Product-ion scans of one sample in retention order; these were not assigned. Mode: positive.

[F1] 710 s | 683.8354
> 117.092 543
> 157.124 412
> 380.246 774
> 389.252 988
> 409.269 815
> 438.290 671
> 438.789 484
> 447.298 1000
> 448.297 424
> 467.310 692
> 496.331 696
> 505.336 887
> 525.354 696
> 554.371 555
> 563.374 605
> 564.387 418
> 621.421 875
> 679.465 741

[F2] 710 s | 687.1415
> 117.093 26
> 313.199 21
> 380.248 25
> 389.253 48
> 409.267 30
> 438.291 24
> 438.791 18
> 447.298 38
> 448.302 22
> 467.313 42
> 496.333 40
> 505.339 28
> 525.354 38
> 563.382 37
> 621.419 32
> 667.794 29
> 679.460 32
> 687.141 1000

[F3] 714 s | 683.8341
> 117.091 650
> 158.965 419
> 175.134 454
> 331.210 487
> 371.241 398
> 380.249 825
> 389.254 793
> 409.270 938
> 438.288 646
> 447.293 1000
> 467.313 715
> 467.813 457
> 496.334 658
> 505.339 715
> 554.375 486
> 563.376 695
> 621.426 707
> 679.461 938

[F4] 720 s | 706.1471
> 87.046 114
> 90.978 73
> 158.963 170
> 175.132 46
> 226.951 399
> 265.959 70
> 362.930 104
> 438.282 47
> 447.290 45
> 496.326 56
> 505.333 47
> 686.807 511
> 687.140 402
> 687.475 275
> 687.809 127
> 688.133 49
> 704.471 65
> 706.146 1000

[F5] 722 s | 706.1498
> 87.044 48
> 90.978 63
> 158.965 237
> 200.119 45
> 226.952 386
> 298.973 46
> 447.293 46
> 467.312 47
> 505.335 44
> 621.419 43
> 679.461 54
> 686.804 353
> 687.139 282
> 687.477 254
> 687.811 74
> 690.477 48
> 704.468 72
> 706.152 1000

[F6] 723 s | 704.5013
> 87.044 123
> 90.977 70
> 117.092 73
> 158.966 187
> 186.123 94
> 226.952 1000
> 298.979 86
> 313.201 97
> 351.227 73
> 362.927 121
> 389.254 93
> 438.290 92
> 505.340 147
> 563.381 78
> 621.422 118
> 679.460 134
> 686.807 311
> 687.145 130

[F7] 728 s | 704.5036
> 117.091 322
> 158.965 335
> 175.134 250
> 226.951 1000
> 313.203 159
> 380.246 166
> 389.253 318
> 400.268 165
> 409.273 204
> 438.288 329
> 447.296 264
> 467.312 260
> 505.336 287
> 525.352 183
> 563.385 193
> 621.424 286
> 686.804 186
> 687.133 247

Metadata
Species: Mus musculus
Instrument: maXis
Preparation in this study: C18 reversed-phase UHPLC, Bruker maXis Impact QTOF, positive polarity LC-MS/MS.
This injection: method: C18 reversed-phase UHPLC, positive mode, maXis Impact
Data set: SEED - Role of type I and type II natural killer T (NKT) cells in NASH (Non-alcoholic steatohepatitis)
